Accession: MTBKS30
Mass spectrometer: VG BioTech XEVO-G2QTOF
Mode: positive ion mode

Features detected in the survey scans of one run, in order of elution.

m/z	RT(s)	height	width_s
186.981	457	2.5e2	9
143.041	457	1.2e2	1
242.283	458	2.5e2	2
648.219	458	1.9e2	8
156.988	458	1.5e2	2
297.240	458	1.2e2	3
91.503	458	1.4e2	3
153.123	458	1.1e2	2
130.006	458	2.3e2	6
153.130	458	1.8e2	2
163.032	458	1.7e2	2
130.966	458	1.2e2	2
186.984	458	1.8e2	2
158.961	459	3.3e2	2
112.518	459	1.6e2	3
190.956	459	1.6e2	10
213.183	459	1.5e2	3
223.983	459	1.3e2	1
165.983	459	1.3e2	2
113.016	459	1.6e2	2
269.208	459	1.6e2	2
177.056	459	1.3e2	1
186.952	460	1.2e2	4
167.140	460	1.2e2	2
102.013	460	1.2e2	4
449.118	460	2.0e2	8
240.160	460	1.2e2	9
147.930	460	1.1e2	12
345.599	462	4.4e2	5
594.178	462	1.6e2	7
213.187	462	1.6e2	12
355.100	462	1.3e2	7
550.151	463	5.9e2	7
514.196	463	4.1e2	5
1032.880	463	1.6e2	4
552.153	463	1.2e2	5
1024.414	464	4.7e2	3
1059.356	464	4.5e2	4
324.088	464	4.2e2	4
475.176	464	3.9e2	4
304.567	464	3.4e2	7
1050.850	464	3.1e2	4
794.257	464	2.3e2	6
543.200	464	2.2e2	4
649.177	464	1.8e2	7
533.178	464	1.4e2	5
556.258	465	4.4e2	4
455.273	465	4.0e2	4
456.287	465	1.5e2	5
554.235	465	1.1e2	4
158.006	466	2.3e2	9
608.156	466	1.9e2	4
130.048	466	1.8e2	6
328.629	466	1.5e2	4
297.248	466	1.1e2	7
305.569	467	1.7e2	5
111.521	467	2.8e2	4
139.990	467	2.1e2	5
153.126	467	1.5e2	8
449.096	467	1.8e2	6
94.044	467	1.7e2	3
156.989	468	1.1e2	7
90.508	469	2.5e2	5
90.506	469	4.2e2	4
110.020	469	2.1e2	4
130.006	469	2.0e2	4
199.030	469	1.5e2	3
224.160	470	3.8e2	4
295.230	470	2.1e2	4
181.158	470	1.7e2	6
163.036	471	3.6e2	4
142.124	471	2.8e2	6
171.991	471	2.0e2	1
648.202	471	1.9e2	1
149.931	471	1.3e2	13
184.985	471	4.6e2	12
112.518	471	2.4e2	5
269.210	471	2.0e2	5
130.966	471	1.5e2	8
223.993	471	1.1e2	2
186.953	472	2.0e2	4
128.950	472	1.6e2	1
281.249	472	1.4e2	7
148.059	472	1.2e2	5
224.163	472	5.4e2	15
130.009	472	2.1e2	3
319.301	472	2.0e2	3
190.957	473	1.9e2	3
648.221	473	1.4e2	2
91.504	473	1.1e2	3
142.120	473	3.6e2	1
648.202	473	1.6e2	2
128.950	474	1.5e2	1
269.205	474	1.2e2	3
141.986	474	1.6e2	6
251.205	474	1.5e2	2
90.500	474	1.3e2	2
151.040	474	1.2e2	3
223.989	474	1.7e2	1
176.092	474	1.4e2	2
156.989	474	1.6e2	3
165.985	474	1.1e2	2
158.002	475	5.3e2	8
110.019	475	2.6e2	4
213.190	475	1.6e2	2
269.212	475	1.5e2	1
94.046	475	1.2e2	3
185.155	475	1.1e2	2
224.175	476	1.2e2	3
188.962	476	1.6e2	3
164.042	476	1.4e2	1
467.251	476	1.1e2	4
90.506	476	2.4e2	2
112.520	476	2.2e2	3
199.172	476	1.3e2	3
224.164	477	5.5e2	14
213.184	477	2.8e2	1
130.008	477	2.6e2	2
147.932	477	1.6e2	2
190.959	477	1.4e2	2
140.996	477	1.4e2	1
182.957	477	1.3e2	2
251.147	477	1.2e2	2
142.123	477	1.9e2	3
511.188	477	3.7e2	1
269.208	477	1.5e2	4
113.015	477	1.2e2	8
132.531	477	1.1e2	2
223.987	478	1.5e2	2
181.160	478	1.3e2	2
190.955	478	1.5e2	6
157.996	478	1.5e2	2
199.168	478	2.0e2	1
186.981	478	1.9e2	3
102.012	479	1.5e2	5
130.051	479	1.2e2	4
163.032	479	1.4e2	4
91.502	479	1.4e2	3
163.146	479	1.3e2	3
158.002	480	4.6e2	8
141.980	480	1.7e2	4
251.135	481	2.4e2	5
131.533	481	1.1e2	4
90.501	481	2.4e2	3
295.230	481	2.1e2	4
269.212	481	1.9e2	2
182.962	481	1.2e2	5
94.043	481	1.6e2	4
251.201	481	1.4e2	3
181.156	481	1.3e2	2
450.109	481	1.1e2	1
158.960	482	4.3e2	6
648.202	482	1.6e2	3
227.199	482	1.3e2	2
99.078	482	1.1e2	3
158.964	482	3.0e2	4
111.520	482	2.7e2	5
130.007	482	2.5e2	10
142.122	482	3.2e2	5
153.125	482	1.9e2	4
199.166	482	1.3e2	2
139.987	482	3.6e2	2
186.955	482	1.8e2	2
147.932	482	1.7e2	3
295.225	482	1.6e2	4
156.989	483	1.7e2	8
130.051	483	1.4e2	1
190.959	483	1.9e2	1
156.995	483	1.2e2	3
113.018	484	2.0e2	2
131.532	484	1.9e2	1
151.034	484	1.3e2	3
450.108	484	1.2e2	2
279.233	484	1.8e2	2
130.965	484	1.2e2	2
158.117	484	1.3e2	2
147.930	484	1.3e2	2
153.127	484	1.1e2	3
297.237	485	1.2e2	2
355.103	485	2.2e2	4
251.198	485	1.2e2	2
281.248	485	3.4e2	15
140.994	485	1.7e2	1
176.094	485	1.2e2	5
101.070	485	1.2e2	2
90.505	486	3.7e2	5
213.184	486	1.8e2	2
251.138	486	1.6e2	2
149.933	486	1.2e2	4
431.218	486	5.2e2	2
251.143	486	1.7e2	3
128.107	486	1.3e2	2
431.224	486	4.8e2	2
491.246	486	4.7e2	3
139.987	486	2.8e2	9
141.984	486	2.7e2	2
184.082	486	2.4e2	2
186.979	486	2.2e2	9
188.953	487	1.8e2	2
199.031	487	1.4e2	3
111.117	487	1.4e2	6
227.201	487	1.2e2	2
129.127	487	3.7e2	3
554.310	487	2.0e2	2
432.223	487	1.6e2	2
547.212	487	1.5e2	1
648.205	487	1.1e2	2
184.085	488	1.5e2	2
295.224	488	1.4e2	4
492.242	488	1.8e2	2
158.958	488	3.0e2	3
387.192	489	1.4e2	4
130.968	489	1.2e2	6
648.209	491	2.0e2	3
153.130	491	1.2e2	4
111.521	491	3.3e2	8
169.974	491	1.4e2	4
148.057	491	1.4e2	3
195.997	491	1.2e2	3
147.931	491	1.8e2	3
325.234	492	3.1e2	2
251.199	492	1.7e2	5
449.104	492	3.0e2	4
251.140	492	2.4e2	3
131.532	492	1.8e2	2
279.229	492	1.4e2	3
130.047	492	1.4e2	6
190.956	492	1.4e2	5
185.153	492	1.2e2	4
224.164	492	5.6e2	7
240.158	492	1.3e2	1
139.991	492	1.6e2	2
94.043	492	1.4e2	2
188.954	493	1.7e2	3
525.246	493	1.2e2	4
415.211	493	2.7e2	4
186.977	493	1.9e2	2
140.998	493	1.8e2	2
449.115	493	2.2e2	1
355.102	493	1.6e2	2
112.518	493	1.6e2	7
460.267	494	2.2e2	2
186.955	494	1.5e2	1
279.233	494	1.5e2	3
149.931	494	1.4e2	3
527.190	494	1.3e2	2
140.994	494	1.5e2	2
355.095	494	1.6e2	2
142.122	495	3.4e2	6
90.509	495	2.3e2	2
171.147	495	2.0e2	4
169.980	495	1.5e2	4
602.269	495	1.3e2	2
265.153	495	1.2e2	1
281.251	495	2.4e2	4
188.959	495	1.6e2	5
224.157	495	2.4e2	2
186.980	495	2.3e2	3
293.209	495	1.4e2	2
130.968	495	1.1e2	3
130.009	496	2.0e2	3
130.050	496	1.4e2	4
91.505	496	1.8e2	2
112.517	496	1.8e2	2
381.080	496	1.3e2	2
151.035	497	1.9e2	2
190.957	497	1.6e2	3
140.996	497	1.4e2	2
139.988	497	3.1e2	5
295.221	497	1.5e2	2
511.198	497	1.4e2	6
90.506	497	3.7e2	1
251.137	498	2.5e2	7
142.125	498	2.4e2	3
186.955	498	1.7e2	2
112.520	498	1.7e2	3
128.106	498	1.6e2	2
156.988	498	1.2e2	6
153.133	498	1.1e2	3
110.017	498	1.7e2	2
163.039	499	4.8e2	8
111.115	499	3.8e2	3
199.165	499	3.8e2	1
223.989	499	1.9e2	1
355.113	499	1.8e2	1
128.949	499	1.4e2	2
281.251	499	2.1e2	3
281.244	499	2.4e2	3
153.125	499	1.7e2	3
195.995	499	1.3e2	1
199.169	500	3.1e2	3
69.070	500	1.3e2	3
648.207	501	2.3e2	4
449.122	501	2.3e2	3
148.060	501	2.0e2	4
147.930	501	2.2e2	6
91.506	501	1.9e2	4
112.519	501	1.4e2	3
130.007	502	2.1e2	3
297.245	502	1.8e2	4
113.101	502	1.2e2	3
111.117	502	3.0e2	1
279.230	502	2.7e2	3
511.204	502	1.5e2	4
203.178	502	1.4e2	2
716.341	502	1.2e2	2
163.036	502	4.4e2	3
142.122	502	4.3e2	4
139.990	502	2.8e2	4
350.175	502	2.2e2	3
251.199	502	2.0e2	3
184.988	503	4.6e2	2
139.986	503	3.7e2	7
497.310	503	3.7e2	2
186.985	503	1.4e2	6
156.991	503	1.6e2	7
186.975	503	1.3e2	1
368.147	503	2.4e2	3
279.240	503	1.9e2	2
295.228	503	1.6e2	9
188.955	503	1.2e2	3
515.327	503	1.1e2	2
163.046	503	1.1e2	2
497.302	504	2.5e2	3
354.282	504	2.3e2	2
251.139	504	1.8e2	1
240.161	504	1.2e2	2
715.323	504	3.2e2	3
182.962	504	2.1e2	5
355.102	504	1.1e2	3
261.221	504	4.2e2	2
354.273	504	3.9e2	2
279.229	504	3.9e2	2
141.986	504	1.1e2	2
141.982	505	2.1e2	4
149.930	505	1.6e2	3
142.123	505	3.4e2	4
497.323	505	1.8e2	1
251.200	506	1.4e2	1
90.503	506	3.3e2	2
130.048	506	1.7e2	3
112.517	506	1.6e2	5
113.017	506	2.6e2	1
188.953	506	1.3e2	3
199.167	506	1.2e2	4
211.167	506	1.2e2	3
158.961	506	3.5e2	5
297.240	506	2.5e2	2
195.995	506	1.2e2	2
148.060	507	1.6e2	6
335.202	507	1.2e2	2
279.225	507	3.4e2	2
110.022	507	1.9e2	1
281.256	507	1.8e2	1
158.957	507	2.2e2	2
251.138	508	4.1e2	3
91.503	508	1.8e2	3
223.992	508	1.7e2	1
182.966	508	1.3e2	2
188.961	508	1.9e2	1
186.987	508	1.4e2	2
94.047	508	1.2e2	2
184.985	508	5.1e2	13
335.249	508	1.4e2	3
648.231	508	1.2e2	5
381.072	508	1.2e2	1
130.009	509	2.2e2	4
449.102	509	2.2e2	1
128.107	509	1.3e2	7
158.006	509	2.3e2	2
110.020	509	2.2e2	1
113.017	510	2.5e2	2
335.259	510	2.0e2	5
297.242	510	1.9e2	3
188.958	510	1.2e2	4
449.110	511	2.9e2	5
182.961	511	1.5e2	3
163.036	512	4.4e2	4
139.990	512	2.3e2	4
223.986	512	1.2e2	5
227.202	513	1.3e2	2
519.314	513	3.5e2	3
186.982	513	1.9e2	5
251.146	513	1.9e2	4
181.118	513	1.5e2	3
112.522	513	1.3e2	3
142.120	514	3.0e2	1
213.147	514	1.8e2	2
94.044	514	1.4e2	2
158.983	514	1.3e2	2
195.993	514	1.3e2	2
158.001	514	4.5e2	2
335.263	514	1.7e2	3
130.053	514	1.6e2	1
279.235	514	1.9e2	1
141.986	514	1.9e2	3
91.500	514	1.5e2	4
224.168	515	4.6e2	2
281.244	515	3.0e2	3
113.018	515	1.8e2	1
